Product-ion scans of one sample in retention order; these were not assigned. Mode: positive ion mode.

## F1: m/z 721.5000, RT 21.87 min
m/z,相対強度
323.2596,16
373.1429,19
385.2104,19
463.3388,21
465.4130,58
479.3647,20
519.3096,16
531.3757,23
533.3979,16
574.5380,29
591.3937,48
605.3137,44
607.4858,20
636.5816,79
647.3436,20
658.3276,20
661.4080,95
663.1970,59
675.5535,24
676.9021,20
677.5375,24
685.2651,37
686.1221,21
687.1014,20
702.7172,22
703.5333,100
704.4717,35
712.6650,32

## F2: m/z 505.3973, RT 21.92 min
m/z,相対強度
122.9950,7
253.3128,6
271.0853,8
283.1148,6
329.3754,13
335.1508,6
347.2751,6
357.1750,7
367.3087,6
375.2742,8
395.2631,5
405.1031,8
417.2130,17
420.1817,6
421.0992,9
428.3839,9
429.7052,7
431.2333,10
445.1104,42
446.0148,7
447.3582,23
461.2157,11
469.4052,22
470.2962,11
487.3100,86
488.2541,30
496.8706,100
497.5183,27

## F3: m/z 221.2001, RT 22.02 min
m/z,相対強度
86.1145,4
119.0257,4
125.0167,7
133.1176,10
136.8985,2
139.1260,6
147.1287,3
147.8596,4
149.0788,3
151.1849,8
156.0840,2
160.9967,48
161.9141,20
163.1689,26
164.0231,5
165.1068,17
171.1203,3
175.0895,59
177.1064,8
178.9838,32
179.9362,5
185.0990,8
191.1581,3
193.1425,10
197.9995,3
203.1812,100
204.0477,16
216.0218,3

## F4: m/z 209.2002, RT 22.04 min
m/z,相対強度
109.0908,3
113.0246,3
121.1569,3
123.0513,8
124.0252,6
133.0338,3
135.0891,8
139.1273,12
148.9402,59
150.9947,11
152.1565,16
153.0979,21
163.0716,14
165.1676,4
167.0231,36
168.0497,3
172.8546,5
181.1976,8
182.1452,49
191.0382,100
192.0301,9

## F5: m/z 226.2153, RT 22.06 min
m/z,相対強度
86.0992,53
100.1017,49
123.0675,8
127.0738,3
136.1395,2
141.1787,23
142.1122,4
150.0828,18
152.1347,3
154.1467,3
155.1777,3
166.0962,79
167.1404,100
169.1209,4
180.0756,3
198.2327,3
208.1395,25
209.1596,16

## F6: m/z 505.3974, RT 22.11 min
m/z,相対強度
169.1270,4
237.2612,5
296.3115,5
331.3318,8
345.1216,7
355.3108,6
375.2348,9
405.3287,6
411.3242,7
417.3274,11
420.4865,4
421.1068,9
427.2791,6
431.2753,5
443.4097,7
445.2459,36
446.2251,10
447.4791,19
449.4229,5
459.4899,10
461.2869,6
463.2668,12
469.4863,9
470.3593,7
487.3032,83
488.3619,36
496.8521,100
497.5027,46

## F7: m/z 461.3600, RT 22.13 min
m/z,相対強度
85.0636,38
97.0892,3
99.0395,44
113.0008,8
141.0098,84
148.9257,12
154.0908,3
155.0260,56
166.9646,4
255.0908,4
286.9437,2
289.0386,100
303.0303,83
307.1450,37
321.0975,32
329.0169,2
401.0894,4
403.1704,2
443.2411,17
444.2364,5
452.8689,6

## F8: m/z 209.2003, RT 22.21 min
m/z,相対強度
85.0817,3
97.0882,3
100.1226,10
113.1126,5
121.1427,4
123.0877,5
124.1045,6
135.1711,6
139.1242,16
147.1346,4
148.9961,47
149.9691,2
151.0973,7
152.1724,15
153.1913,12
163.1757,12
165.1978,3
166.0840,4
167.0568,29
168.0087,3
173.1687,3
181.2238,6
182.1769,49
191.0670,100
192.1359,8

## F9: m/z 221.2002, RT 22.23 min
m/z,相対強度
109.1380,4
113.0676,3
119.1511,4
123.1366,3
125.0502,3
133.0262,3
135.1008,3
136.1184,4
159.1270,3
161.0438,26
162.0253,20
163.0239,19
164.9918,11
175.1296,19
177.0779,5
179.1371,19
189.0628,3
190.9480,3
193.2085,9
203.1330,100
204.1518,25
209.0667,3

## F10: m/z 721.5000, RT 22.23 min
m/z,相対強度
95.0842,70
129.1578,49
168.1932,55
171.0542,49
177.8287,47
239.2370,100
245.7726,49
350.3180,54
449.2818,63
451.7238,44
465.3513,78
466.1299,55

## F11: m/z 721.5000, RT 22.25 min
m/z,相対強度
387.2906,18
435.6765,14
447.3081,14
465.3397,21
483.4546,23
493.3485,15
531.3476,17
551.3142,25
565.6132,17
591.4205,29
607.4643,17
633.6025,13
635.9267,15
636.6377,37
639.0212,13
647.4695,13
648.4982,13
658.9691,13
661.4760,96
662.7661,26
663.4894,31
677.4365,21
685.5389,35
686.3984,24
702.7822,43
703.5953,100
704.6117,36
712.4014,15

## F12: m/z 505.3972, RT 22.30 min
m/z,相対強度
183.0535,5
241.1543,6
253.1084,7
281.1712,5
329.3530,7
355.1136,6
417.2327,9
419.9005,8
420.9958,10
427.2649,7
428.3526,5
429.2706,4
431.2982,6
443.3244,7
445.3221,18
446.1588,9
447.3517,21
459.2268,10
461.3968,14
462.3132,5
463.2671,10
469.3468,6
470.3287,6
487.3788,82
488.3727,26
495.9484,7
497.0087,68
505.3976,100

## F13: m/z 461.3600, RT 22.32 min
m/z,相対強度
85.0656,44
97.0728,4
99.0530,52
113.0669,10
141.0603,93
148.9782,17
155.0473,75
167.0458,5
255.1833,3
289.1616,100
303.1980,83
307.1771,49
321.1886,37
329.2555,3
373.2682,2
387.2546,3
401.0734,7
403.3283,6
425.3042,2
442.6635,3
443.3715,15
444.2827,3
452.7664,6

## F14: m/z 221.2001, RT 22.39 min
m/z,相対強度
95.0630,3
109.0586,11
113.0653,4
119.1313,6
121.1453,3
122.1283,4
123.0060,7
133.1664,21
135.0640,13
136.1338,7
137.0411,9
143.1680,14
147.1525,7
148.9679,9
151.0277,11
161.1227,79
162.0703,37
163.1087,24
165.0889,15
175.1711,34
177.1633,5
179.2333,33
180.0895,6
182.0448,3
182.9414,2
193.2078,33
203.1876,100
204.1669,22

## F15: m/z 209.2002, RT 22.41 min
m/z,相対強度
95.0937,3
100.0916,19
113.0904,2
121.0555,6
123.1371,3
124.1137,6
125.1574,3
135.1508,5
139.1367,13
149.0624,56
150.1716,3
153.1794,14
163.1677,9
167.0523,30
173.1805,2
182.1918,47
191.0849,100

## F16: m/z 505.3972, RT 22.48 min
m/z,相対強度
271.2917,7
329.3480,12
334.1506,6
347.3452,7
363.3418,8
385.2768,7
411.2540,7
415.2985,8
417.4268,12
419.4383,8
420.1753,13
421.1945,13
428.2982,8
429.3211,8
431.3527,14
443.1747,11
445.3167,26
446.2405,12
447.2576,28
459.3784,9
461.4737,11
469.4625,10
470.2837,7
477.4768,7
487.4034,100
488.3143,42
496.8542,94
497.5728,49

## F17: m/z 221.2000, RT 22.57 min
m/z,相対強度
90.0784,2
113.0551,4
119.0207,3
123.0926,10
124.9896,6
127.0799,3
133.0650,9
136.1385,5
139.0131,2
147.0454,3
149.1225,3
151.0968,2
159.1419,5
161.0203,30
161.9595,15
163.1395,13
164.1814,16
165.0542,3
173.1100,4
175.1560,30
177.2174,8
181.1162,3
185.0507,3
193.1908,20
203.1160,100
204.1664,14

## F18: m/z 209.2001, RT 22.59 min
m/z,相対強度
100.1402,19
109.0741,3
111.1095,3
112.9790,6
124.0425,6
139.0990,21
148.9727,56
151.0219,11
152.0774,32
153.1019,18
163.1608,5
167.0277,38
173.1018,3
177.2222,3
181.1781,6
182.1665,60
191.0579,100
192.1809,15

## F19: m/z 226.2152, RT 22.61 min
m/z,相対強度
72.0299,7
86.0577,43
100.0754,43
114.0760,2
122.0700,3
123.1093,9
127.0917,4
140.0744,3
141.0701,31
142.0797,2
150.1181,17
152.0959,3
155.1420,2
165.0495,4
166.0636,78
167.0985,100
168.0404,8
169.1269,6
184.2159,7
207.1004,2
208.0963,37
209.1369,11

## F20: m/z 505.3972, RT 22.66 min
m/z,相対強度
196.9216,3
211.1471,5
253.1225,5
268.9612,4
283.0728,3
305.2982,5
373.1069,6
377.3468,4
379.3925,5
399.4364,4
405.2946,5
417.2176,7
419.9615,6
421.0858,13
431.3342,8
445.2463,24
446.1125,6
447.2587,16
448.3396,4
449.4387,5
461.2804,7
469.5035,11
477.4814,5
486.2832,4
487.4828,63
488.4272,24
496.0474,6
497.0266,100

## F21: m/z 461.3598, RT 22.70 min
m/z,相対強度
83.0471,11
85.0518,44
97.0873,4
99.0242,51
113.0077,10
141.0206,96
148.8914,16
155.0013,78
166.9259,3
255.0793,2
287.3012,4
289.0837,100
300.7278,2
303.0157,100
307.0952,48
321.1040,40
329.1417,3
376.0093,3
387.2131,2
401.2544,5
403.1573,4
404.3225,3
443.2754,9
444.2061,6
452.1240,2
452.8568,2

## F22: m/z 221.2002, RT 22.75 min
m/z,相対強度
110.9749,7
113.0178,9
119.0237,5
121.0410,5
123.0506,6
124.9928,10
133.0478,6
136.0859,7
137.0359,6
147.0632,5
149.0280,6
152.0728,4
156.9388,4
161.0419,38
162.0022,19
163.1038,20
164.0975,7
165.0726,18
175.0997,28
177.2038,11
179.0723,24
179.9946,6
184.8533,4
193.0987,23
194.1054,4
203.1292,100
204.1462,29
209.0768,4

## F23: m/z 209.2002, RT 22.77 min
m/z,相対強度
97.1142,3
100.1260,17
109.1282,4
110.1491,6
111.1061,3
113.1360,2
121.1223,5
124.1084,7
125.1062,4
135.0949,4
137.0275,2
138.0721,7
139.1833,21
149.0884,58
151.0251,16
153.1548,16
153.8641,2
163.0335,8
165.0411,2
166.1461,14
167.1245,34
168.1487,4
173.1483,5
177.0177,4
181.1411,6
182.1396,72
191.0650,100
192.2025,11

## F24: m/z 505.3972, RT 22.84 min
m/z,相対強度
153.0224,5
307.0667,6
329.2648,8
335.2935,6
345.2314,5
350.2362,6
364.4456,7
370.8451,6
375.3037,5
389.2819,6
391.2043,6
417.3235,18
419.9411,13
421.0970,16
428.3078,7
431.1290,7
443.1432,13
445.2506,27
446.1494,10
447.2560,23
459.3500,8
460.9811,9
469.3660,15
473.3242,6
487.3248,100
488.3034,30
496.8376,71
497.5254,33

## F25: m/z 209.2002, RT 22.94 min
m/z,相対強度
83.0864,4
100.0861,13
121.0939,3
123.0163,3
124.0699,8
124.9862,2
133.1005,2
135.0659,4
138.9128,22
147.0921,2
148.9880,43
151.0824,6
152.1933,18
153.1014,17
163.0549,10
165.0990,2
166.1069,6
167.0191,30
177.0570,3
181.0458,8
182.2132,60
191.0524,100
192.1647,14
206.2110,3

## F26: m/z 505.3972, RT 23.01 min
m/z,相対強度
193.2168,5
235.1754,8
253.0519,7
281.1672,7
333.2083,5
355.3153,6
357.2873,6
375.2235,6
387.2102,7
388.1132,5
417.3508,10
420.0432,8
421.2559,9
428.0693,9
431.1420,8
443.2226,6
445.2613,12
446.0956,8
447.2413,24
448.2748,5
459.5482,6
461.1923,5
469.3657,10
470.2061,7
477.4390,6
487.3791,71
488.4293,31
496.9836,100

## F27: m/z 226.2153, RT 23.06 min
m/z,相対強度
86.0546,49
100.0094,47
114.0384,2
122.0774,6
122.9903,9
127.1240,4
135.9715,4
137.0128,2
141.0218,34
150.0400,20
155.0831,3
165.0721,2
166.0567,73
167.0654,100
168.0639,7
169.1127,6
184.1495,12
208.1173,25
209.0809,10

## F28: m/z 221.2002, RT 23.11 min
m/z,相対強度
109.0792,9
113.0916,13
119.0934,5
122.9620,6
125.0819,8
133.0637,13
134.9781,7
136.1626,8
139.1743,8
147.1458,6
149.1696,6
150.1542,9
151.0944,12
161.2020,39
162.0624,24
163.0744,21
164.1552,5
165.0376,18
167.1742,5
174.1279,5
175.1461,32
177.0952,6
179.2027,26
185.1465,6
193.1549,18
203.1139,100
204.2068,25
219.1190,5

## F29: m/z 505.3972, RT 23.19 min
m/z,相対強度
237.1758,5
253.0971,7
329.3856,9
333.2904,7
360.3270,6
362.3220,8
373.4352,6
379.2401,5
391.3185,5
405.2691,6
417.2727,8
420.1664,12
421.0467,7
428.3261,5
431.3023,8
443.1806,6
445.2520,33
446.3242,8
447.3087,15
459.5116,9
461.3867,9
462.5270,8
469.4331,9
470.4019,5
487.3792,81
488.3308,29
489.9319,8
497.0939,100

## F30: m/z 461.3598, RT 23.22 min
m/z,相対強度
83.0403,5
85.0591,36
97.0999,3
99.1136,49
113.0318,8
141.0237,87
148.9270,12
155.0483,64
166.9977,3
255.0592,3
287.7794,5
289.0513,96
301.8072,3
303.0687,100
306.2444,2
307.2083,37
321.1353,36
329.2141,2
376.0932,4
401.1585,4
403.1545,3
419.2198,2
443.3315,11
444.3282,5
452.7814,4

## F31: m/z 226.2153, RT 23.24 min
m/z,相対強度
86.0746,50
100.0545,51
113.9814,3
122.1017,4
123.1106,9
126.1173,3
127.0746,4
128.1450,2
135.9619,4
140.1417,3
141.0357,34
150.1008,15
153.1655,2
155.1790,7
166.0392,75
167.0948,100
168.1151,9
169.1719,3
180.0702,3
184.2054,5
192.2316,3
193.1523,4
198.1175,2
208.1012,36
209.0959,8

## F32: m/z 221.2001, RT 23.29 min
m/z,相対強度
106.9789,6
111.0948,4
119.0299,4
123.1446,4
124.0997,7
125.0860,11
133.0517,20
135.0229,4
136.1039,8
137.0149,3
147.1339,7
150.1826,9
151.1466,6
157.1796,5
161.0803,35
162.0460,18
163.0980,14
164.1622,13
165.0659,8
175.1618,26
177.1248,5
178.1797,5
179.1046,27
180.0172,11
185.1344,3
196.9581,3
203.1234,100
204.1479,11

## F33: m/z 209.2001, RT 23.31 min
m/z,相対強度
100.1238,18
110.1342,3
113.0733,5
121.0799,4
123.0434,5
124.0939,10
125.1590,3
127.0784,2
135.0513,4
136.9992,2
138.1339,2
139.0893,22
148.9757,62
149.8885,4
151.0534,13
152.0365,26
153.0860,20
163.0915,17
166.1510,9
167.0485,43
173.1214,7
177.1071,4
181.0997,11
182.1065,63
190.9919,100
192.2089,11

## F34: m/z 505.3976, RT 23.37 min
m/z,相対強度
253.0663,5
267.2199,4
285.1234,6
357.0535,6
359.2712,5
373.2409,5
387.2418,4
389.3103,4
391.2072,5
417.2604,7
420.0606,10
421.1072,8
423.0970,4
428.0710,8
429.2854,6
443.2469,8
445.2440,29
446.1576,5
447.1701,16
448.0618,5
462.1314,5
463.2850,4
469.3958,12
470.2902,9
486.7585,17
487.4743,58
488.4664,32
496.9669,100

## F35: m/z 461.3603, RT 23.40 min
m/z,相対強度
85.0676,38
99.0507,36
113.0606,8
141.0533,89
149.0216,14
155.0571,63
167.1073,3
255.1452,2
287.1763,2
289.0890,100
301.2254,3
303.2206,67
307.1515,43
321.1906,33
376.2430,2
401.1839,7
403.3518,7
443.3841,12
444.2850,3
452.9185,6

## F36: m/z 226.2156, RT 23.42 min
m/z,相対強度
86.0951,56
99.1138,3
100.1263,49
122.0932,8
123.0993,13
124.1170,3
126.1110,3
141.1819,37
143.0820,3
150.1302,22
155.1746,5
166.0879,77
167.1360,100
169.1380,5
184.2037,4
192.2412,4
198.2243,4
208.2271,29

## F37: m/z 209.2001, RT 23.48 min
m/z,相対強度
99.0435,3
100.1101,15
109.1110,2
109.9296,2
111.0957,3
123.1180,2
124.1048,5
125.0062,4
135.1048,6
136.9907,3
138.1836,3
139.0746,27
148.9577,50
150.9846,11
152.0797,22
153.0964,7
163.1228,10
165.1397,2
166.0770,8
167.0621,37
173.1334,3
177.0246,3
181.0469,4
182.1747,60
191.0049,100
192.0768,12

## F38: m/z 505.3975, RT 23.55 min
m/z,相対強度
207.1750,8
239.1393,8
252.9722,6
329.3911,11
333.1886,7
347.3632,11
391.3175,9
417.3347,12
420.2511,8
421.1575,21
423.3019,8
431.3641,6
443.4169,8
445.3663,44
446.3894,21
447.2923,32
449.3252,6
459.3694,10
460.6508,13
461.5138,8
463.4654,12
464.4110,9
469.2832,7
470.2939,7
487.4019,100
488.4564,27
496.8362,86
497.5070,51

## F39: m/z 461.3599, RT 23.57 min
m/z,相対強度
83.1058,7
85.0755,37
97.1342,3
99.0372,38
113.0656,7
141.0461,85
148.9323,12
155.0350,70
167.0538,3
269.1688,2
289.0733,100
300.8541,2
301.8814,4
303.0911,81
307.1988,38
321.2013,31
373.2857,2
376.0979,2
401.1180,6
403.2543,5
425.2375,3
443.2673,14
444.3499,7
452.7969,6

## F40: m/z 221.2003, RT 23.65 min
m/z,相対強度
86.0886,4
95.0951,3
109.0012,4
111.0647,3
112.9607,10
121.0397,3
122.0194,3
123.0758,7
125.0142,8
147.1017,9
148.9846,6
150.0966,7
150.9637,9
155.0115,3
161.0032,29
161.9705,18
163.0189,30
164.1460,10
165.2001,8
175.2115,26
176.1418,3
176.9898,26
179.0557,25
179.9695,10
193.0865,25
203.0964,100
204.1462,12
206.2104,4

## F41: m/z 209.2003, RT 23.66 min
m/z,相対強度
111.0570,6
113.0102,4
121.1365,4
123.0416,4
124.0672,8
125.0515,4
126.0747,3
127.1178,4
135.0786,2
139.0583,20
149.0168,54
150.0793,2
151.1696,7
152.0748,33
153.1639,19
163.0835,6
166.1026,12
167.0737,40
167.9756,3
173.1317,5
177.1783,2
181.0971,12
182.1535,64
190.9995,100
192.1904,10

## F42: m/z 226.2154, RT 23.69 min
m/z,相対強度
86.1229,58
100.0504,43
109.0521,2
123.0434,8
127.1341,4
136.1070,4
137.9456,3
139.9779,2
141.0203,33
142.0664,2
150.0297,18
151.9663,3
155.1222,3
165.0423,4
165.9962,83
167.0308,100
168.1181,8
180.1023,3
184.1330,5
198.1175,3
208.1271,39
209.0994,14

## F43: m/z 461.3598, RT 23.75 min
m/z,相対強度
83.0988,7
85.0831,40
99.0614,41
113.0686,7
141.0607,80
148.9789,12
155.0884,63
167.0271,2
269.1825,2
287.1460,2
289.1079,100
303.2431,64
307.1955,40
321.2896,33
376.2071,3
387.2290,2
401.2809,4
403.3159,4
443.3067,11
444.2870,4
452.8459,5

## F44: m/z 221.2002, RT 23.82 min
m/z,相対強度
85.0965,2
101.0527,5
113.0513,5
123.1626,17
124.0789,2
124.9912,12
134.9915,5
136.0385,13
137.1471,5
146.1879,2
157.1247,5
160.1072,5
161.0544,67
161.9682,30
163.1143,32
164.0721,6
165.1651,25
175.1600,48
176.9823,9
178.0868,7
179.1048,31
180.1865,8
186.2221,3
189.1779,3
193.1864,31
203.1499,100
204.2273,21
209.2573,5

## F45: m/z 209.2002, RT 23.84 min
m/z,相対強度
83.0842,3
100.0972,23
110.0842,4
111.0452,2
113.0846,6
121.1169,3
123.1221,4
124.0575,7
126.1112,3
135.1067,6
139.1270,37
145.1046,3
149.0110,65
150.0039,3
151.0819,11
152.1753,26
153.1276,18
163.1473,11
166.1942,7
167.0672,40
168.0547,6
173.0978,7
181.0827,8
182.1692,67
182.8962,2
191.0742,100
192.1642,12
200.7614,2

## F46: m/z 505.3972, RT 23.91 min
m/z,相対強度
175.0452,7
211.0452,5
231.1166,6
253.0055,6
267.0890,9
317.2002,8
329.3152,11
375.1230,13
391.3180,9
401.1664,7
405.1373,10
417.1983,13
420.3166,7
421.1263,10
431.2083,8
445.1535,37
447.1222,29
448.2410,7
449.2929,6
452.5316,5
461.3111,7
469.2415,19
470.3415,8
475.5784,8
487.2395,97
488.1777,29
496.7617,100
497.4774,28

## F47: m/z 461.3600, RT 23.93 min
m/z,相対強度
83.0579,7
85.0674,37
97.1345,3
99.0219,42
113.0153,7
141.0057,77
148.8942,10
155.0109,72
289.0163,100
301.6826,3
303.0396,83
307.0860,39
321.1093,35
329.2463,3
387.3167,3
401.1288,6
403.1946,4
419.2676,2
443.1895,17
444.2912,4
452.8406,5
461.3607,15

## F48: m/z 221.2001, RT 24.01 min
m/z,相対強度
110.9864,3
113.0533,3
123.0498,9
125.0158,7
133.0649,4
135.0293,8
136.0268,4
137.0860,3
142.1321,4
147.1710,6
150.1312,4
151.1302,3
152.1086,4
159.1232,15
160.9869,41
162.0168,24
163.1211,13
164.1465,6
165.0449,13
175.1533,20
177.1538,7
179.1670,16
180.0473,11
185.0034,3
189.0646,4
193.1204,22
203.1388,100
204.2342,12

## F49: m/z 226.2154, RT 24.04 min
m/z,相対強度
86.0490,65
100.0258,53
114.0652,2
122.0259,7
123.0278,10
125.0787,3
137.0853,2
141.0465,42
150.0235,19
151.1456,3
154.1066,3
155.1647,3
165.0996,2
166.0364,100
167.0587,86
168.1581,9
169.1008,5
180.1185,3
184.0771,6
198.1638,3
208.1772,39
209.1707,10

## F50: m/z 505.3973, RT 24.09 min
m/z,相対強度
252.9868,8
283.0928,6
317.1729,9
333.1530,6
355.1002,6
378.0888,7
390.3912,6
391.1010,5
405.1872,5
416.2400,8
417.2357,7
420.1506,16
421.0130,8
431.2155,8
443.1789,6
445.0249,40
446.2384,10
447.1705,21
459.3935,8
461.0835,10
462.2017,8
469.3139,11
470.2297,7
477.0559,9
487.3665,90
488.3060,53
496.9649,100
499.7102,6

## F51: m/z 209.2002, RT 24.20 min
m/z,相対強度
100.0798,26
113.0333,2
121.0659,3
124.0014,15
125.0910,10
139.0211,27
148.9766,45
150.0750,4
151.1067,6
152.0965,34
153.1194,10
163.1989,5
167.0618,41
173.2146,6
177.1769,4
181.1746,13
182.2155,64
182.9149,3
191.0233,100
192.0953,25
193.1011,2

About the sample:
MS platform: LTQ Velos ETD
Sample: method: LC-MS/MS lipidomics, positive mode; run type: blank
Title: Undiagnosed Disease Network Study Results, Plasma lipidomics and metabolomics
